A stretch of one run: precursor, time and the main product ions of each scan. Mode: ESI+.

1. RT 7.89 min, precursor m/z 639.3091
337.024 5
338.027 6
339.028 4
393.086 7
394.089 13
395.091 10
470.118 3
471.124 3
525.174 2
526.183 16
527.185 36
582.246 22
583.248 100
639.311 10

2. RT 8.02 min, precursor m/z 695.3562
184.167 18
362.098 25
373.186 18
468.362 14
502.239 17
554.395 22
592.111 28
593.208 20
595.529 24
610.179 83
631.476 23
635.239 16
637.383 100
639.655 27
676.305 21
677.419 77
678.432 44
686.621 25

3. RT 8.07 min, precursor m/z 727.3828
213.056 3
227.148 3
313.119 5
317.204 3
318.817 4
369.182 32
413.034 3
437.133 3
469.095 4
494.654 3
529.606 3
557.207 17
564.054 3
613.268 71
669.331 100

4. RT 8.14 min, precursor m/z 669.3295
181.026 16
189.031 2
227.047 2
245.094 7
283.109 11
313.120 26
339.172 3
353.187 2
369.183 100
383.198 3
501.144 3
557.206 53
613.269 100
669.332 46

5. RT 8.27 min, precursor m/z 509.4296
104.027 9
105.105 3
154.034 11
184.091 11
356.240 40
357.295 2
421.351 2
427.156 2
448.312 4
466.357 3
478.367 16
479.436 4
491.448 6
492.283 100

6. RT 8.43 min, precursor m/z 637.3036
200.164 6
337.023 6
393.086 15
469.116 4
525.179 36
581.242 100
637.303 16

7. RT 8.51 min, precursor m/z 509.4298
104.118 7
105.041 2
123.039 2
154.082 27
356.220 100
435.144 3
448.325 5
449.283 3
451.139 3
466.384 2
478.335 30
491.333 8

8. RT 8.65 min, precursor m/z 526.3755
124.923 2
184.043 100
185.033 44
186.042 26
506.432 4
507.411 9
508.382 97
509.439 4

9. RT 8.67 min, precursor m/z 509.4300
104.012 8
105.042 5
123.088 3
154.152 33
198.142 4
356.284 100
357.157 3
449.396 5
478.388 25
490.426 3
491.343 9

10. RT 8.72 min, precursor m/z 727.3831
413.448 13
445.234 14
449.173 14
573.485 16
611.165 12
629.430 23
637.355 14
667.375 54
668.414 37
669.303 100
691.486 24
695.346 14
698.598 18
699.715 17
708.550 15
709.376 88
710.418 15
717.426 18

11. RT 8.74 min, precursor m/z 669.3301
181.026 16
189.031 3
227.047 3
245.093 7
283.109 12
313.120 30
339.171 3
353.186 3
369.182 100
383.197 3
501.142 4
557.205 53
613.268 98
669.330 47

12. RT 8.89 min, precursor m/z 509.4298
123.060 3
154.044 27
356.207 100
448.207 8
449.227 30
450.327 8
478.401 24
491.367 6

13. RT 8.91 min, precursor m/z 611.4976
355.098 19
356.152 34
417.328 30
418.305 100
442.398 9
505.352 11
508.520 8
524.415 13
543.825 14
546.296 13
553.590 23
554.767 22
558.417 41
576.441 23
579.409 28
593.475 55
594.392 32
601.942 9

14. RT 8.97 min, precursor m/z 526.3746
184.008 43
185.012 14
186.016 5
506.409 5
507.332 100
508.282 78

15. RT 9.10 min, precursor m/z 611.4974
355.084 3
356.080 8
416.239 4
417.302 36
418.396 100
435.363 5
442.452 9
546.412 9
552.407 4
553.457 6
555.136 6
557.341 3
558.361 84
561.849 4
576.486 6
579.426 10
593.479 16
594.373 10

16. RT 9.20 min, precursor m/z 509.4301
122.995 3
154.049 35
327.270 2
338.165 2
356.210 100
357.294 4
368.327 2
448.387 2
449.254 3
478.336 35
479.228 2
491.412 4

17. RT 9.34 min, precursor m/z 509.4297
154.092 28
356.239 100
357.352 5
368.410 4
449.284 2
478.375 30
479.516 3
491.388 15

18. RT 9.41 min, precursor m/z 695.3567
210.934 12
324.267 9
394.382 12
425.370 12
453.121 12
565.411 8
571.245 8
575.607 13
597.457 12
613.449 16
619.536 7
631.386 12
635.385 44
637.378 100
647.441 8
663.243 12
677.345 43
678.101 14

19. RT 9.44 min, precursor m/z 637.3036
200.234 3
337.112 15
363.155 4
371.085 2
393.081 50
413.035 6
449.167 4
469.103 11
525.164 17
581.226 100

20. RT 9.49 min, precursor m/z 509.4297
123.050 4
124.941 2
154.121 32
181.004 5
184.012 2
240.106 8
270.968 2
356.177 100
368.343 6
435.194 8
451.198 8
478.345 30
491.183 17
492.404 2

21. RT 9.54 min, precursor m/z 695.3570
184.167 14
299.266 13
413.055 10
415.110 9
471.198 15
571.476 17
575.540 20
579.149 13
610.412 21
613.290 10
635.417 9
636.701 14
637.352 100
638.151 9
663.580 10
676.489 16
677.510 12
686.310 10

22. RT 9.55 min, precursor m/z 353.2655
100.029 16
143.026 21
160.946 15
171.088 41
172.160 43
173.155 33
174.114 37
211.234 35
219.173 52
220.159 31
230.267 40
270.168 17
295.339 21
307.274 24
317.287 34
318.103 15
335.304 100
336.190 13

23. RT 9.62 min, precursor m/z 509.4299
104.080 3
123.071 5
154.037 28
181.039 5
184.209 3
240.178 8
356.244 100
357.315 3
435.173 2
449.318 2
477.331 2
478.366 31
491.372 10
492.355 2

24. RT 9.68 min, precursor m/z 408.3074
117.954 3
128.953 7
137.018 22
150.089 5
178.120 4
206.153 4
207.842 3
248.162 7
249.166 5
250.178 28
266.173 14
267.175 8
304.091 3
308.312 4
308.720 3
334.270 100
390.303 6
408.304 13

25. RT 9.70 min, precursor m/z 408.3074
137.067 6
220.181 14
221.156 84
222.199 15
248.082 12
249.315 29
250.254 100
252.093 3
266.144 56
294.298 5
310.873 4
327.048 4
334.319 44
362.312 64
378.846 4
390.471 16
391.302 6
406.301 14

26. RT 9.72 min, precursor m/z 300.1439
82.118 3
86.104 22
114.006 9
145.030 5
200.206 29
202.124 14
212.079 4
214.128 6
241.836 5
254.273 27
257.221 7
282.198 11
283.260 100

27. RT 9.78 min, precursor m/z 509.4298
123.022 2
154.036 24
180.925 4
240.061 5
356.203 100
357.235 3
395.231 4
449.211 3
478.311 26
491.295 8

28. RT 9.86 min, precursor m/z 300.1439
106.926 17
154.022 18
156.163 40
183.846 26
186.100 12
199.169 100
200.127 14
214.919 65
240.059 52
242.234 44
247.080 16
255.190 72
264.130 36
282.281 54
284.298 25

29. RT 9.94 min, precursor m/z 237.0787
97.103 6
103.982 100
105.013 25
125.025 8
149.092 4
164.102 4
171.131 5
178.948 25
180.045 10
181.193 25
192.847 7
195.004 8
195.903 14
201.174 19
205.080 12
208.225 5
218.253 7
219.172 72

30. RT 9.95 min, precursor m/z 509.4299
154.042 33
167.909 6
356.175 100
357.210 8
449.236 7
466.207 2
473.293 2
478.306 26
479.300 6
491.322 5

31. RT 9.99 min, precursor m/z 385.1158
147.065 3
149.045 8
163.060 100
181.071 14
237.079 5
281.051 27
297.045 4
299.061 12
385.118 3

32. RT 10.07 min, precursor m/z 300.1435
154.100 10
160.189 6
163.101 4
164.055 4
200.099 9
211.124 5
212.055 8
214.944 14
239.014 8
240.205 39
243.097 7
244.226 6
256.281 3
257.108 3
265.094 10
282.102 34
283.155 100
286.031 4

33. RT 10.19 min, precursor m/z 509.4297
123.131 3
154.050 26
356.255 100
357.329 3
449.209 5
478.428 32
491.397 10

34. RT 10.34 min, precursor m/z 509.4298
123.026 3
154.018 25
356.185 100
357.263 3
478.301 21
491.217 10

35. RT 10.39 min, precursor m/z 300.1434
59.070 5
106.061 6
140.169 11
188.081 10
191.147 8
199.063 4
200.112 9
218.135 4
232.158 5
239.186 18
239.956 5
241.157 16
242.045 10
259.029 19
265.162 5
283.192 100

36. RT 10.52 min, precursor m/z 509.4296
123.055 3
154.031 17
356.286 68
357.318 3
449.352 2
477.293 2
478.359 19
479.453 2
491.366 7
492.180 2
509.423 100

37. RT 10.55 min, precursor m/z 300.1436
97.975 13
122.985 7
168.187 6
169.117 9
170.089 27
173.183 23
199.989 25
211.138 66
214.863 19
219.203 8
240.146 12
241.078 39
259.279 17
268.158 23
272.123 20
281.181 25
282.332 100
283.325 76

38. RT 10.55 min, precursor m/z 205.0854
104.070 28
105.074 12
120.843 11
128.116 10
166.063 12
199.992 11
205.087 100

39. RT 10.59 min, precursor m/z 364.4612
148.968 9
179.210 11
191.086 11
215.204 10
221.127 10
225.100 41
228.274 10
237.070 13
247.839 25
282.002 10
290.222 20
296.103 25
306.914 12
308.177 11
322.217 21
323.318 14
346.094 50
347.286 100

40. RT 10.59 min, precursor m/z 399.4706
98.984 8
101.096 11
125.000 5
143.010 17
157.026 2
189.016 3
199.073 100
213.055 23
243.100 4
296.296 4
299.161 22
301.141 10
381.316 4

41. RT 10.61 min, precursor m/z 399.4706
199.043 16
299.113 100
300.072 7
311.282 13
358.425 3
381.230 5

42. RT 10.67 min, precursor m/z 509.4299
123.027 4
154.122 32
356.222 100
357.301 6
449.331 2
478.338 30
479.349 2
491.377 7

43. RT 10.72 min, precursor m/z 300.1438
105.063 23
116.084 18
131.152 13
185.065 31
199.164 56
200.123 44
205.107 28
214.160 21
232.182 13
254.290 24
258.156 24
264.309 29
271.151 17
273.993 21
277.236 24
282.101 100
283.262 80

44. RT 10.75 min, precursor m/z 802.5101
184.058 16
684.537 57
685.510 33
686.383 35
687.590 29
717.520 72
718.570 25
720.444 44
721.237 23
742.751 37
743.509 51
744.487 100
745.526 84
766.549 17
767.179 35
770.621 19
784.535 38
785.624 20

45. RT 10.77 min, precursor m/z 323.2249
180.159 18
182.176 7
197.053 8
205.931 8
209.138 7
211.111 7
224.200 6
241.116 35
249.282 8
277.214 5
279.268 9
280.927 41
282.210 7
287.215 28
290.835 6
299.156 15
305.263 100
306.124 14

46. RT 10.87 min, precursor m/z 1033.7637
599.572 29
663.441 19
685.325 13
721.477 12
876.502 7
890.306 11
913.711 7
948.457 23
949.391 21
951.995 19
973.812 10
975.642 28
976.416 8
990.205 7
997.583 100
998.789 21
1001.932 12
1016.031 14

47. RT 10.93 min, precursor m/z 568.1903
119.085 55
121.100 40
133.086 68
147.116 41
173.132 48
175.147 43
184.072 68
210.140 68
223.064 43
237.080 74
281.047 66
355.071 100
358.286 54
383.369 85
430.313 40
474.482 40
553.407 50
559.455 40

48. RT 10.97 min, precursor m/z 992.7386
259.171 22
277.171 79
295.108 60
333.205 38
351.151 57
369.251 23
507.316 15
515.357 33
517.378 18
533.330 25
535.286 32
609.377 14
627.359 97
645.395 100
663.426 27
811.462 25
907.344 14
975.698 90

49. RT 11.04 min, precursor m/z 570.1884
236.873 3
317.197 2
371.151 21
372.090 8
373.065 17
478.542 4
484.774 5
505.000 4
519.681 5
521.075 100
551.255 3
552.464 6
553.520 22

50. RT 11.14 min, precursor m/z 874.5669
453.355 13
575.533 20
601.513 25
689.260 10
694.863 15
738.417 10
756.541 24
759.152 16
789.284 41
813.082 11
814.348 43
815.352 40
816.501 30
817.311 49
830.358 16
839.060 23
856.444 39
857.518 100

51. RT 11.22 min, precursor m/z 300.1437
80.973 22
88.079 25
106.113 21
107.954 20
146.106 37
168.066 50
172.191 38
197.128 29
200.009 46
223.238 20
224.144 33
225.107 37
239.904 34
242.146 50
245.275 23
264.302 31
282.210 77
283.270 100

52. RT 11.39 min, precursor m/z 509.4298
123.121 2
154.162 25
356.240 100
357.343 3
397.038 3
451.078 2
478.358 31
491.138 5

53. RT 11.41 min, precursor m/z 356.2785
81.106 13
84.085 4
123.005 100
140.166 93
154.185 34
185.090 5
199.087 14
265.285 9
268.148 5
272.171 4
296.225 6
298.817 8
314.230 13
326.138 10
338.228 16
339.382 8
340.331 4
347.983 7

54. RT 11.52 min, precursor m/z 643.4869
169.187 50
184.071 69
209.004 52
213.879 56
215.129 87
259.817 63
290.292 58
326.097 56
339.189 100
341.206 93
386.710 60
427.806 53
616.947 46
616.998 50

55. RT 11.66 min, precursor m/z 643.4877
132.930 71
168.828 70
192.094 77
215.128 100
335.769 82
339.186 92
347.041 66
370.003 80
393.896 91
518.833 77

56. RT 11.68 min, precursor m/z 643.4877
390.018 11
473.658 15
537.268 12
553.345 17
558.269 44
559.174 10
561.371 41
583.315 52
584.332 12
586.610 10
597.276 14
599.104 14
605.688 11
607.221 21
611.298 18
615.356 24
625.400 100
626.483 72

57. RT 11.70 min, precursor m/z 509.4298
123.106 4
154.055 27
356.264 100
357.269 4
478.352 27
479.323 4
491.485 4

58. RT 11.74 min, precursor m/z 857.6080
183.910 34
485.079 39
687.406 37
721.477 54
739.437 38
741.381 100
759.448 38
770.355 49
771.651 73
772.445 92
775.278 42
788.338 58
797.292 48
799.333 80
801.459 50
816.022 35
821.654 62
839.166 50

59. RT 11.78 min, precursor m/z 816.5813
101.059 12
111.044 28
129.055 24
147.065 4
179.107 3
184.073 2
197.117 10
215.128 61
283.190 3
327.253 100
429.248 27
541.372 20
557.295 3

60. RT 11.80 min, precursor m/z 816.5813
215.011 2
327.181 32
429.169 7
541.273 56
557.208 34
559.324 6
651.205 7
669.302 28
687.276 16
797.766 3
799.359 100

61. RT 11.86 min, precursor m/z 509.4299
154.159 1
237.079 33
238.080 30
311.098 1
312.099 1
460.135 1
509.431 100

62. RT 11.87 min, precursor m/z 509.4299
154.030 2
237.003 20
238.004 21
312.060 2
356.199 9
459.179 8
460.034 100
478.257 3

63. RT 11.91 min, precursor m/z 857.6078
355.751 38
557.630 31
639.574 23
716.553 40
717.231 42
721.421 25
733.405 53
737.359 21
741.527 46
772.293 100
772.896 39
797.205 50
798.233 67
799.379 82
800.219 30
805.643 19
820.144 28
839.727 46

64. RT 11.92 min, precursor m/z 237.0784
97.122 2
104.073 100
105.100 19
123.017 2
134.970 4
140.095 16
147.093 7
150.189 3
159.191 3
177.043 9
178.194 3
179.117 6
181.171 5
193.250 3
201.177 10
202.123 2
205.127 4
206.863 4

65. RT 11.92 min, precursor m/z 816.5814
101.059 12
111.044 28
129.054 25
147.065 4
179.107 3
184.073 2
197.117 10
215.128 59
283.189 2
327.253 100
343.175 2
429.248 26
541.372 18
557.295 2

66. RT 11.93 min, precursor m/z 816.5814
215.126 2
327.185 36
429.180 7
541.298 57
557.195 34
559.329 6
651.353 7
669.283 30
687.281 15
798.064 5
799.401 100

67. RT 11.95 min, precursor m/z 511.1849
154.159 2
155.161 2
237.079 80
238.080 100
239.076 91
240.077 55
312.096 3
313.095 3
314.096 3
357.275 2

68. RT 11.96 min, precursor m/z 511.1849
236.968 10
237.974 12
238.975 11
240.007 9
357.297 3
460.960 11
462.015 100

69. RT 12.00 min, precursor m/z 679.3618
161.006 6
183.952 8
288.345 7
518.090 12
535.347 6
543.818 9
561.466 26
594.131 14
601.628 13
619.375 63
620.009 6
621.430 100
622.382 11
623.399 6
635.915 12
647.238 8
661.479 35
662.479 98

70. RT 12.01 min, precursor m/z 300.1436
96.951 7
108.096 18
138.141 14
167.198 7
180.043 7
184.136 32
195.023 12
199.227 23
204.168 14
208.226 6
215.208 34
229.269 6
240.142 28
242.234 11
255.100 27
265.187 13
282.326 71
283.256 100

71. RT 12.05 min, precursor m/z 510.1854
154.101 5
237.002 19
238.049 7
239.055 19
311.170 2
356.181 15
357.267 2
459.131 2
461.010 100
478.366 2

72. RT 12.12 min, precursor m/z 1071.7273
598.757 33
755.628 28
771.575 30
917.930 17
926.346 18
928.334 38
931.292 17
955.473 43
986.183 89
986.986 86
989.844 18
1011.662 100
1013.499 18
1014.265 50
1027.230 24
1028.603 52
1035.720 52
1041.333 22

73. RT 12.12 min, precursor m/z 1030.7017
101.059 13
111.044 32
129.055 28
147.065 4
179.107 5
197.117 17
215.128 86
283.190 8
327.253 100
343.175 4
411.237 7
429.248 54
539.285 3
541.373 33
557.295 7
643.369 8
669.422 3
755.493 8

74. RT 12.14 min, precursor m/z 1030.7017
327.144 37
429.148 23
541.248 76
557.155 25
559.303 4
643.250 18
651.280 4
669.327 11
753.213 6
755.362 100
771.283 62
773.301 9
865.381 17
882.753 6
883.441 43
901.390 6
1012.255 4
1013.532 44

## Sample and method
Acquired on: LTQ Velos ETD
Sample: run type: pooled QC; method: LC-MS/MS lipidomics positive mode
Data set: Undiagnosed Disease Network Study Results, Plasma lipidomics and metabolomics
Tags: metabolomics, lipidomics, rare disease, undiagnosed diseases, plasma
